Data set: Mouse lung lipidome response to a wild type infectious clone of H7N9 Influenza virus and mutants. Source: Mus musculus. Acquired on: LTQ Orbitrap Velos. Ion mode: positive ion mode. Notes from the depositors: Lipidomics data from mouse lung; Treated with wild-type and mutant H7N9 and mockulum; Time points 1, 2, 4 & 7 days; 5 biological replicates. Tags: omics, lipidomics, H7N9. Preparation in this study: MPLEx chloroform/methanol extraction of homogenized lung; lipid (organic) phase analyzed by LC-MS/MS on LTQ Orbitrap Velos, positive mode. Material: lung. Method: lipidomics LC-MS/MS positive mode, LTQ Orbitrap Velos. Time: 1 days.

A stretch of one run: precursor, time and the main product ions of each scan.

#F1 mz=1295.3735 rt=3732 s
up to 5%:
357.178
5 to 20%:
1278.558; 503.208; 430.219; 354.980; 835.835; 576.946; 1244.406; 1259.353; 281.092; 356.172; 342.154; 1056.496; 340.906
20 to 50%:
1260.722; 429.081
over 50%:
1261.423

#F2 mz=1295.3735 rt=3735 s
up to 5%:
281.154
5 to 20%:
355.095; 503.196; 430.129; 1258.857; 341.076; 504.178; 1277.532; 1244.283; 356.148; 1276.714; 980.475; 1055.349
20 to 50%:
1259.801; 429.070
over 50%:
1260.409

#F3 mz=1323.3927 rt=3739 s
up to 5%:
1245.610; 800.213
5 to 20%:
282.104; 431.106; 356.101; 504.298; 505.127; 371.118; 1261.919; 325.075; 1145.991; 343.114; 578.383; 632.655; 416.285; 342.051; 357.188; 1259.668
20 to 50%:
355.215; 429.251; 341.177; 281.116; 445.162; 503.207; 430.100
over 50%:
1261.266

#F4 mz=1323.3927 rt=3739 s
up to 5%:
955.068; 1022.344
5 to 20%:
503.233; 324.961; 519.385; 327.893; 1259.597; 1037.968; 372.131; 1119.943; 1258.602; 325.980; 446.205; 577.334; 1112.472; 369.098; 342.017; 1037.285
20 to 50%:
430.271; 504.197; 356.020; 281.050; 341.020; 445.085; 371.213
over 50%:
1260.447; 355.071; 429.104

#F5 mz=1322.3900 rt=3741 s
up to 5%:
676.173; 725.266; 369.333; 372.038; 666.948
5 to 20%:
1258.349; 324.956; 415.151; 519.382; 799.338; 1260.209; 1304.386; 1257.029; 577.092; 745.002; 327.017
20 to 50%:
341.097; 281.063; 445.228; 889.230; 371.340
over 50%:
355.156; 1259.384; 429.134; 503.207

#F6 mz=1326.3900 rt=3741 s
5 to 20%:
445.127; 1296.153; 507.521; 520.111; 446.118; 621.724; 725.325; 373.142; 492.066; 504.253; 429.457; 1308.664; 374.185; 594.611
20 to 50%:
1263.740; 356.229; 430.193; 579.144; 281.113; 283.075; 432.168; 327.079; 357.019; 325.019
over 50%:
1263.018; 341.096; 431.194; 355.105

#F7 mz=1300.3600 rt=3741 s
up to 5%:
1265.335; 1263.655; 1249.486; 506.236; 505.309; 431.067; 1264.288; 355.234; 325.708; 1281.923
over 50%:
1300.365

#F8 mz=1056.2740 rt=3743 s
5 to 20%:
250.951; 519.129; 503.185; 325.133; 504.307; 282.098; 1039.502; 267.992; 520.116; 297.076; 248.972; 326.883; 326.044; 358.955; 697.906; 415.047
20 to 50%:
281.074; 429.020; 342.041; 356.094; 430.125; 266.972
over 50%:
355.051; 371.080; 445.173; 446.120; 341.005; 372.056

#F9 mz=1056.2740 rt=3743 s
up to 5%:
297.113; 285.076; 222.922; 264.986
5 to 20%:
503.220; 324.974; 251.046; 415.103
20 to 50%:
341.018; 281.041; 519.221; 267.073
over 50%:
371.111; 355.075; 445.129; 429.123

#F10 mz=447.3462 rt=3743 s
up to 5%:
149.098
5 to 20%:
99.107; 431.130
20 to 50%:
307.181
over 50%:
289.083; 141.045

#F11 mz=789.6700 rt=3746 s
up to 5%:
185.988
5 to 20%:
184.979; 771.727
over 50%:
184.021

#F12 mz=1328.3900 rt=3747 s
up to 5%:
430.268
5 to 20%:
503.936; 357.164; 506.124; 282.989; 285.095; 373.212; 1188.801; 419.230; 325.979; 989.775
20 to 50%:
356.000; 1264.706; 431.014; 344.393; 507.105
over 50%:
1265.491

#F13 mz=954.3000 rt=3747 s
up to 5%:
747.905; 370.855; 836.607; 125.014; 258.019
5 to 20%:
239.076; 311.102
20 to 50%:
238.079
over 50%:
237.079

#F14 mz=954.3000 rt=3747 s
up to 5%:
238.084; 683.224
5 to 20%:
904.645; 237.076
over 50%:
905.323

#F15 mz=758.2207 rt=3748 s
up to 5%:
223.064; 400.986; 207.033
5 to 20%:
285.010; 429.090; 184.073; 167.056; 475.004; 326.967; 147.066
20 to 50%:
355.070; 221.085; 225.043; 344.977; 239.095
over 50%:
299.062; 281.052; 359.029; 149.045; 341.018; 415.037

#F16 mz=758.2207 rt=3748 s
up to 5%:
221.037
5 to 20%:
340.996; 355.066; 415.041
over 50%:
503.115; 281.050; 429.093

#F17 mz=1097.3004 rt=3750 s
5 to 20%:
459.282; 1011.051; 911.999; 1037.479; 631.551; 1081.174; 450.329; 629.770; 797.699; 1054.222; 907.801; 1035.749; 731.781; 856.608; 933.385; 885.558; 845.145; 1013.885
20 to 50%:
835.809; 836.669; 834.888; 774.066; 1038.597; 789.282; 1021.040; 951.846; 517.495
over 50%:
1079.979

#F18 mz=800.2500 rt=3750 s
up to 5%:
741.575; 185.065
5 to 20%:
781.802; 782.663; 740.558; 658.577; 757.668
20 to 50%:
659.630
over 50%:
184.006

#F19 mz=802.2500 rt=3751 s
up to 5%:
677.590; 429.116
5 to 20%:
371.043; 661.596; 783.702; 355.118; 784.734; 679.523; 659.647; 184.940; 678.687; 758.480; 742.697
20 to 50%:
660.637
over 50%:
183.952; 759.616

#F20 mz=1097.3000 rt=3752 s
5 to 20%:
811.529; 843.633; 860.321; 912.020
20 to 50%:
1038.135; 1081.056; 905.962; 935.661; 1051.127; 712.129; 765.689; 996.693; 1062.686; 759.706; 960.916; 893.533; 903.957; 918.509; 1036.681; 1021.200; 1063.715; 830.376; 972.537; 890.274; 833.796
over 50%:
1080.101; 835.815; 1078.962

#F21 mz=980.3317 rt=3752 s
5 to 20%:
429.075; 835.816; 962.807; 503.191; 905.902; 916.932; 628.407; 902.545; 920.926; 921.694; 695.944; 314.329; 937.015; 834.868; 380.277; 355.223; 836.677; 533.526; 682.761; 313.208; 770.851; 754.685
20 to 50%:
962.070; 903.532; 281.008; 601.669
over 50%:
600.591; 599.607

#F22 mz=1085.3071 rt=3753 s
20 to 50%:
1024.291; 557.452; 828.135; 725.741; 297.209; 327.042; 445.242; 283.037; 447.239; 280.985; 373.185; 788.803; 432.138; 1009.159; 328.096; 757.948; 648.623; 1042.008; 431.214
over 50%:
355.194; 1038.383; 430.190; 1070.065; 356.154; 429.214; 371.048; 1031.345; 1069.042

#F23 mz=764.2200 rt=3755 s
up to 5%:
302.059; 303.058; 223.081; 362.027; 284.049; 343.015
5 to 20%:
185.077; 301.059; 283.048; 149.045; 419.034; 151.042; 361.027
over 50%:
184.073

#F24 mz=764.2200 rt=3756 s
5 to 20%:
185.021; 434.062; 435.073; 343.058; 357.120; 345.033; 359.069; 747.309; 343.989; 419.007; 358.041; 430.227; 286.027
20 to 50%:
508.130; 509.099; 284.014; 433.091; 764.221; 285.020; 506.145; 282.010; 281.013; 431.100; 432.061; 505.108
over 50%:
184.020; 507.096; 283.045

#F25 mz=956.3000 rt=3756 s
up to 5%:
768.362
5 to 20%:
823.425; 824.429; 787.329; 731.269; 788.334; 732.272; 767.364
over 50%:
900.459; 899.456; 843.394; 844.397

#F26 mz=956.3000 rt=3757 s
up to 5%:
901.516
5 to 20%:
907.331
over 50%:
900.561; 899.564

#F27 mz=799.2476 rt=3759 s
up to 5%:
614.706
5 to 20%:
658.625; 755.681; 740.689; 756.666; 571.547; 543.218
20 to 50%:
657.720; 739.745; 781.700
over 50%:
183.994

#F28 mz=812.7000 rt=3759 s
up to 5%:
752.911; 650.694
5 to 20%:
753.704; 632.791; 795.723
20 to 50%:
627.641; 184.038
over 50%:
794.756

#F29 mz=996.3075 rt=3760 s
up to 5%:
372.308; 684.948; 936.893; 789.459; 645.771
5 to 20%:
978.905; 503.171; 325.026; 250.950; 834.700; 415.038; 951.854; 810.113; 612.600; 937.736; 936.071; 950.026; 444.434
20 to 50%:
519.076; 813.731; 977.948; 266.888; 281.011
over 50%:
445.092; 355.106; 371.017; 429.097; 340.968

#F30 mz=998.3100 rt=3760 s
5 to 20%:
815.839; 814.826; 357.064; 447.829; 935.989; 896.755; 851.722; 268.035
20 to 50%:
445.079; 431.151; 267.038; 447.143; 373.161; 281.116; 356.044; 341.144; 372.084; 446.203; 981.135; 429.345; 521.315; 938.581; 503.112
over 50%:
836.785; 980.309; 355.143; 371.129; 835.774

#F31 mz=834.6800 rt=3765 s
up to 5%:
446.352
5 to 20%:
775.690; 774.663; 652.683
over 50%:
776.676

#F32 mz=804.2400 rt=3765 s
up to 5%:
605.662; 371.106
5 to 20%:
185.028; 663.563; 679.671; 787.573; 662.693; 680.658; 681.616; 619.602; 746.624; 355.101; 442.358
20 to 50%:
760.552; 745.616; 744.512; 786.675; 385.280; 785.837
over 50%:
183.973; 420.302; 761.664

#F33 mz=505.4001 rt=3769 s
up to 5%:
424.202
5 to 20%:
447.149; 342.982; 469.466; 223.135; 488.380; 415.073; 341.023; 416.171; 222.137; 486.506; 284.010; 429.416; 311.189; 459.516; 442.339; 221.109; 195.011; 379.323; 463.540
20 to 50%:
417.089; 282.069; 445.232; 489.246
over 50%:
487.487; 283.055; 281.032; 460.439

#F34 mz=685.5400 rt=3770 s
up to 5%:
649.704; 648.765
5 to 20%:
666.679; 431.123; 598.526; 355.052; 356.067; 407.414; 340.997; 625.596; 342.001
20 to 50%:
405.314; 667.716; 575.555
over 50%:
429.261; 597.529; 430.112

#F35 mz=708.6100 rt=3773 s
up to 5%:
121.102
5 to 20%:
410.334; 411.337; 663.452; 407.317; 185.076; 602.519; 95.086
20 to 50%:
603.525; 408.319; 409.323; 184.073
over 50%:
551.328; 607.391; 495.267

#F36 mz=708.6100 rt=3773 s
up to 5%:
607.488
5 to 20%:
409.338; 408.373; 410.359; 411.387; 602.577
20 to 50%:
603.616; 691.643
over 50%:
663.508

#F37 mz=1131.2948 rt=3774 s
5 to 20%:
324.939; 519.076; 521.137; 282.011; 342.959; 342.049; 250.965; 416.200; 1113.918; 267.936; 503.161; 326.008
20 to 50%:
446.079; 373.058; 356.108; 372.137; 430.144; 447.140; 281.030; 266.979; 431.080; 357.070; 327.032
over 50%:
355.054; 445.130; 371.028; 429.076; 341.056

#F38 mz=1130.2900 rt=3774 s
up to 5%:
248.944
5 to 20%:
266.914; 324.967; 503.039; 1112.326; 250.929; 327.001
20 to 50%:
340.958; 280.985; 519.136
over 50%:
371.055; 355.019; 445.088; 429.072

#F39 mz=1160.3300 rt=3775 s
up to 5%:
1124.046; 519.047
5 to 20%:
341.042; 1110.151; 371.030; 577.046; 445.059; 266.944; 324.968; 1142.035; 1095.318
20 to 50%:
1125.360; 503.082; 280.964
over 50%:
1111.235; 429.056; 355.012

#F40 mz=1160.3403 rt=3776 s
up to 5%:
371.082; 1126.806; 343.084; 626.773; 653.240
5 to 20%:
431.140; 504.331; 356.096; 505.256; 341.028; 503.184; 447.227; 281.126; 282.095; 267.051
20 to 50%:
429.086; 1112.600; 355.190; 430.168; 1127.484; 357.071
over 50%:
1113.337

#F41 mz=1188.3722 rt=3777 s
up to 5%:
250.950; 795.200; 1110.879; 651.043; 1059.001; 295.126; 445.283
5 to 20%:
503.196; 577.327; 446.124; 371.249; 342.133; 267.111; 282.196; 652.152; 325.065
20 to 50%:
356.181; 430.186; 281.109; 1126.193; 504.147; 341.071
over 50%:
429.085; 355.089; 1112.293

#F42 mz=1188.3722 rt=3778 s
up to 5%:
519.192
5 to 20%:
371.094; 577.207; 445.144; 266.965; 325.021
20 to 50%:
503.147; 1111.262; 341.054; 1125.448; 281.032
over 50%:
429.205; 355.070

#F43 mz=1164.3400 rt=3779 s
up to 5%:
341.098; 447.255; 358.317; 1098.243
5 to 20%:
356.099; 357.099; 432.189; 429.137; 343.042; 1113.821; 281.074; 506.261; 371.110; 1128.612; 359.216; 433.226
20 to 50%:
1129.426; 431.100; 355.124; 430.102
over 50%:
1115.293

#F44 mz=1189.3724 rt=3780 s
5 to 20%:
358.062; 432.140; 267.831; 445.099; 324.976; 326.929; 653.006; 505.991; 1113.364; 373.170; 343.068
20 to 50%:
446.258; 341.114; 281.034; 505.375; 503.015; 341.974; 1127.790; 371.174
over 50%:
355.072; 1114.374; 430.140; 357.074; 431.091; 429.197; 504.098; 1128.443; 356.121

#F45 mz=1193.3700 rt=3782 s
5 to 20%:
1115.406; 266.974; 343.959; 429.060; 1129.410; 371.149; 433.140; 520.324; 819.642; 1099.991; 373.046; 447.098
20 to 50%:
358.127; 357.095; 356.153; 283.099; 342.984; 1175.274; 504.274; 282.043; 281.116; 341.201
over 50%:
431.170; 1116.374; 430.052; 1130.363; 355.093; 432.155

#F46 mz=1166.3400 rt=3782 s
over 50%:
1067.087; 582.351; 1058.563; 168.210; 214.946; 366.979; 896.898; 171.099

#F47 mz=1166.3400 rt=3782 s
5 to 20%:
505.164; 429.157; 356.146; 358.174; 879.194; 282.151; 504.033; 1115.584; 283.086; 343.143; 1132.121; 842.027; 355.300; 371.891; 1101.367; 507.210; 506.278; 449.192; 1130.102
20 to 50%:
1131.344; 1116.667; 432.201; 357.145; 433.177; 431.216
over 50%:
1117.423

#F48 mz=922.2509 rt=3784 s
5 to 20%:
311.012; 371.016; 355.018; 429.166; 206.969; 445.073; 607.239; 459.064; 280.973; 385.026; 340.984; 519.145; 533.239
over 50%:
236.973

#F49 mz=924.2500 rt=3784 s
5 to 20%:
238.080; 223.064; 184.073
20 to 50%:
239.076
over 50%:
237.079

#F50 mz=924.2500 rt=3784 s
up to 5%:
429.083; 341.047; 447.166; 461.208; 373.072
5 to 20%:
311.093; 371.026; 356.140; 355.082; 312.059; 609.252; 281.038; 430.154; 431.208; 313.201; 207.065; 372.162; 445.160; 385.223; 521.180
20 to 50%:
238.027; 239.006
over 50%:
237.003

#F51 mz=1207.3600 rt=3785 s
up to 5%:
1105.938; 502.244; 946.077
5 to 20%:
1146.828; 1020.072; 342.099; 810.494; 1086.993; 852.990; 729.235; 989.626; 368.949; 1089.752; 551.544; 935.818; 968.024; 950.678; 1147.474; 284.087; 431.414
20 to 50%:
493.155; 1108.823; 988.062; 1191.419; 812.396
over 50%:
1189.354
